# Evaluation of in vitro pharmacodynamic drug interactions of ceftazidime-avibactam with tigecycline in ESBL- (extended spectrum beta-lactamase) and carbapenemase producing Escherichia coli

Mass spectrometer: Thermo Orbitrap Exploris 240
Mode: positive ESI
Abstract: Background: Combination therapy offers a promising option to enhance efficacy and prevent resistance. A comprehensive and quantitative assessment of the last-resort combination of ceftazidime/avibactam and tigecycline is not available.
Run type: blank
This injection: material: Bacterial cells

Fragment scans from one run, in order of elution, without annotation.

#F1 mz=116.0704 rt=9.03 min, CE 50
+++ (15-50%): [116.0706]
++++ (>50%): [70.0651]

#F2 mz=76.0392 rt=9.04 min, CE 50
+++ (15-50%): [45.6701	61.1375]
++++ (>50%): [58.0652]

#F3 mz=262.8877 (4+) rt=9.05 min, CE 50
++ (4-15%): [124.1491]
+++ (15-50%): [142.0972	142.9389	228.4095	239.6700	721.7806	985.8166]
++++ (>50%): [164.9200]

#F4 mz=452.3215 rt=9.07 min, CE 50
++++ (>50%): [66.2855	89.0601	142.6464	155.0700	161.5255	228.3622	228.4247	228.4500]

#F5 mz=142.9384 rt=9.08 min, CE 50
++++ (>50%): [50.3668	51.3235	63.9981	74.7132	94.4397	98.0968]

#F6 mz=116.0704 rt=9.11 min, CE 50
+++ (15-50%): [116.0705]
++++ (>50%): [70.0650]

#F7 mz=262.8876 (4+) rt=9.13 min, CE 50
++ (4-15%): [125.0362	202.9129	239.2438]
+++ (15-50%): [228.4093	228.4351]
++++ (>50%): [142.9390	164.9202]

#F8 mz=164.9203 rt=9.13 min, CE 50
+++ (15-50%): [45.4774]
++++ (>50%): [119.0490	123.0439]

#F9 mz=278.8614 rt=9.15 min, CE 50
+++ (15-50%): [62.9745	63.0298]
++++ (>50%): [70.0651	120.0808]

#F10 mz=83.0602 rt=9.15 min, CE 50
+++ (15-50%): [42.0338]
++++ (>50%): [83.0603]

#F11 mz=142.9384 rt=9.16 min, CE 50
++++ (>50%): [40.7063	51.0146	70.0653	100.1119]

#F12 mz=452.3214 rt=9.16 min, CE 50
++ (4-15%): [51.2373	69.2878	71.4429	77.9464	176.3119]
+++ (15-50%): [89.0597]
++++ (>50%): [228.4176]

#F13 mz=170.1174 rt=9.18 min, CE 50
+++ (15-50%): [49.4736	50.8548	102.6001	139.0036]
++++ (>50%): [54.5040	70.0653	90.7478	170.1188]

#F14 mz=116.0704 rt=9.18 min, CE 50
+++ (15-50%): [116.0705]
++++ (>50%): [70.0650]

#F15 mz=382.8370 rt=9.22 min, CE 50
+++ (15-50%): [67.2987	76.5458	82.6537	89.5534	126.6264	198.6068	247.4060]
++++ (>50%): [164.9205	228.4217]

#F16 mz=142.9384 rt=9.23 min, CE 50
++++ (>50%): [58.0483	61.9514	76.3234	90.3897]

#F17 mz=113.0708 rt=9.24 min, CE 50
++++ (>50%): [44.0495]

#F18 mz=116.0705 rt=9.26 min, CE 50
+++ (15-50%): [116.0705]
++++ (>50%): [70.0650]

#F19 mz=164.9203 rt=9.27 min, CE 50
+++ (15-50%): [110.1444]
++++ (>50%): [95.0493	119.0491	123.0439]

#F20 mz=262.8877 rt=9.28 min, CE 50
++ (4-15%): [142.9388	200.9148]
+++ (15-50%): [164.9201]
++++ (>50%): [70.0650]

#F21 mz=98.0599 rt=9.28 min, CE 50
+++ (15-50%): [98.0600]
++++ (>50%): [70.0652]

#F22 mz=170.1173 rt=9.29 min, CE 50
++++ (>50%): [52.1633	63.7942	65.2206	66.6986	70.0652	87.5670	170.1175]

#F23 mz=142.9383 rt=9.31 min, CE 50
++++ (>50%): [55.9844	64.0260	70.0653	98.0960]

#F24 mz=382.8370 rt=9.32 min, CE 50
+++ (15-50%): [120.0116	181.2110	306.3118]
++++ (>50%): [164.9206]

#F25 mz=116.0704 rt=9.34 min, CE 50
+++ (15-50%): [116.0705]
++++ (>50%): [70.0650]

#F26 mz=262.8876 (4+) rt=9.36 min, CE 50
++ (4-15%): [134.6849	228.3571]
+++ (15-50%): [142.9387]
++++ (>50%): [164.9201	228.4174]

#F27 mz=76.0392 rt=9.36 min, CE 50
++++ (>50%): [42.2968	58.0652]

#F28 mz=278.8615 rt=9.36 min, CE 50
+++ (15-50%): [56.8122	70.0652	89.7114	94.8950	226.4344	233.6703	269.1721]
++++ (>50%): [228.4066]

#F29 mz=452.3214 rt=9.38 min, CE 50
+++ (15-50%): [73.9021	148.8512	264.2053	443.4731]
++++ (>50%): [89.0600	155.0703]

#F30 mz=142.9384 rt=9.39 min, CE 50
++++ (>50%): [70.0649	98.0963	106.2374	125.2289]

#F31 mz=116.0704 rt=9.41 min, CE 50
+++ (15-50%): [116.0705]
++++ (>50%): [70.0651]

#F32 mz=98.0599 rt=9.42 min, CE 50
+++ (15-50%): [98.0600]
++++ (>50%): [70.0650]

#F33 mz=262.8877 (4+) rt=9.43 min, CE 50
++ (4-15%): [178.2544	284.2013	393.9265]
+++ (15-50%): [142.9382]
++++ (>50%): [164.9208	228.4171]

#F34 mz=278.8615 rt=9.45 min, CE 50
++ (4-15%): [51.5665	53.2536	53.3095]
+++ (15-50%): [56.6664	77.1411	100.6212	106.1724	120.0809	147.5406]
++++ (>50%): [228.4097]

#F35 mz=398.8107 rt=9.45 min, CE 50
+++ (15-50%): [52.5415	80.4028	80.5212	88.2116	175.5915	180.8930	263.5555	305.2873]
++++ (>50%): [228.4239]

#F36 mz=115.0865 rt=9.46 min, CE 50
++ (4-15%): [115.0866]
++++ (>50%): [70.0651]

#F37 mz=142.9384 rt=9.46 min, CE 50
++++ (>50%): [44.4839	70.0651	72.0812	79.5771	99.5118	120.4566]

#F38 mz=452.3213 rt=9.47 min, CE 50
+++ (15-50%): [112.0504	173.9116	344.3515]
++++ (>50%): [89.0598	155.0703]

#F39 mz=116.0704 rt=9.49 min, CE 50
+++ (15-50%): [116.0705]
++++ (>50%): [70.0651]

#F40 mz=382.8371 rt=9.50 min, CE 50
+++ (15-50%): [51.5153	53.6953	102.6641	104.8301	126.8527	156.4207	283.1645]
++++ (>50%): [164.9206	228.4244]

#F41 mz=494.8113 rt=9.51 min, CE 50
++ (4-15%): [59.1238	70.6893	89.4299	118.9241	152.8956	187.3486	281.0750	333.5306]
+++ (15-50%): [117.3893	211.5851]
++++ (>50%): [228.4110]

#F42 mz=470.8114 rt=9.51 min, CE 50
++++ (>50%): [53.2538	79.4694	101.2848	104.1636	168.1317	171.3716	228.4080	228.4326]

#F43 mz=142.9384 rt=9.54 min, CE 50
+++ (15-50%): [46.9576]
++++ (>50%): [46.5270	50.5608	51.6079	55.1604	66.3187	70.0652]

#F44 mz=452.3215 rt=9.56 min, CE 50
+++ (15-50%): [62.4843	86.0306	89.0596	146.2789	155.0699	228.4361]
++++ (>50%): [228.4055]

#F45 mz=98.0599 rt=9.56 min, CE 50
+++ (15-50%): [98.0601]
++++ (>50%): [70.0650]

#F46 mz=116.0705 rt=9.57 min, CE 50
+++ (15-50%): [116.0705]
++++ (>50%): [70.0650]

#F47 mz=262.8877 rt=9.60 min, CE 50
++ (4-15%): [93.8561	110.1327	120.0817	142.9387]
+++ (15-50%): [164.9199]
++++ (>50%): [70.0650]

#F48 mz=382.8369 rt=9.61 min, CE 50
+++ (15-50%): [95.3481	296.9964]
++++ (>50%): [164.9204	228.4290]

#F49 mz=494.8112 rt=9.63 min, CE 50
++++ (>50%): [195.8812	272.0032	282.7527	400.3668]

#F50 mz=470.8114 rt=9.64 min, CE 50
++ (4-15%): [63.0954	79.1833	179.6591	295.0747]
++++ (>50%): [228.4175]

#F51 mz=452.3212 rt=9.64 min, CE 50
+++ (15-50%): [89.0599	253.3655]
++++ (>50%): [228.4172]

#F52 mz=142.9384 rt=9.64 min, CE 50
++++ (>50%): [53.6701	58.3463	61.3392	65.9510	70.0654	90.7755	110.9125	125.5863]

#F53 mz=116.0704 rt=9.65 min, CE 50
+++ (15-50%): [116.0705]
++++ (>50%): [70.0650]

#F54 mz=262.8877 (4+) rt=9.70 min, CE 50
+++ (15-50%): [141.8073	142.9387]
++++ (>50%): [164.9211	228.4252]

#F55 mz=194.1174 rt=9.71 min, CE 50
+++ (15-50%): [90.0788	107.0493	149.9167]
++++ (>50%): [135.0437]

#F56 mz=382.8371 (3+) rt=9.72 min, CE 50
+++ (15-50%): [145.3886	158.0024	158.2611	163.3239	327.3643	350.6178	447.5797	527.7103	780.9896	845.6342	912.8485]
++++ (>50%): [164.9206	228.4209]

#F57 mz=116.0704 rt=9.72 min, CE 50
+++ (15-50%): [116.0705]
++++ (>50%): [70.0650]

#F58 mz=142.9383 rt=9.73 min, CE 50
++++ (>50%): [53.6793	59.0256	70.0650	76.3564	105.6253]

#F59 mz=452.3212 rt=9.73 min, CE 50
++++ (>50%): [89.0597	123.0605	155.0690	382.6980]

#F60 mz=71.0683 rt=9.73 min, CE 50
++ (4-15%): [42.9572]
++++ (>50%): [71.0683]

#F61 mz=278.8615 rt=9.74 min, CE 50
+++ (15-50%): [53.1256	56.6014	66.7559	70.0650	86.0964	98.3971	120.0807]
++++ (>50%): [228.4169]

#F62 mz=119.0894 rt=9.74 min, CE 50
+++ (15-50%): [103.0551	111.1081	119.0903]
++++ (>50%): [73.0842]

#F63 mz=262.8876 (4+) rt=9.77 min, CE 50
+++ (15-50%): [120.3517	135.5077	142.9392	195.3652	228.3981	230.5012	242.3648	422.2979	873.1113]
++++ (>50%): [164.9203	228.4292]

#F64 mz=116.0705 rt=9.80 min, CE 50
+++ (15-50%): [116.0705]
++++ (>50%): [70.0650]

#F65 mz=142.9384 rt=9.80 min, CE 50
++++ (>50%): [46.2468	48.5953	50.2742	52.5572	76.7067	94.2108	98.0965	106.6743	119.8966]

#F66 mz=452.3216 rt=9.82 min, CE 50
+++ (15-50%): [63.0642]
++++ (>50%): [89.0599	395.9658	437.9904]

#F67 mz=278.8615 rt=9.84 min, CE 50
+++ (15-50%): [98.9083	108.8671]
++++ (>50%): [86.0961	91.1132	120.0805	158.8876]

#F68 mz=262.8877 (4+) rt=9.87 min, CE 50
+++ (15-50%): [114.0801	142.9382	154.8169	162.4779	267.6787	313.9958	389.9650]
++++ (>50%): [164.9206	228.4168]

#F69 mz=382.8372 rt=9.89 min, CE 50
+++ (15-50%): [105.2370]
++++ (>50%): [77.2285	134.8465	152.5638	164.9207]

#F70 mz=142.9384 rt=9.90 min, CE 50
++++ (>50%): [40.7105	41.2352	42.2787	70.0648	83.1957	86.0967	97.7924	139.4558]

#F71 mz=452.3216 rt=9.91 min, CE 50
+++ (15-50%): [52.8944	53.0021	139.1023	228.0106	309.0984]
++++ (>50%): [89.0599	155.0706]

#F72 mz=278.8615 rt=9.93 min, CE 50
+++ (15-50%): [63.5892	75.7901	131.1436]
++++ (>50%): [120.0806	228.4169]

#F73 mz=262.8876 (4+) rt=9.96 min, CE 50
+++ (15-50%): [142.9387	186.1889	840.6637]
++++ (>50%): [164.9209	228.3996	228.4305]

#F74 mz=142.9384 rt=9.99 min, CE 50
++++ (>50%): [64.4041	72.0808	117.9279]
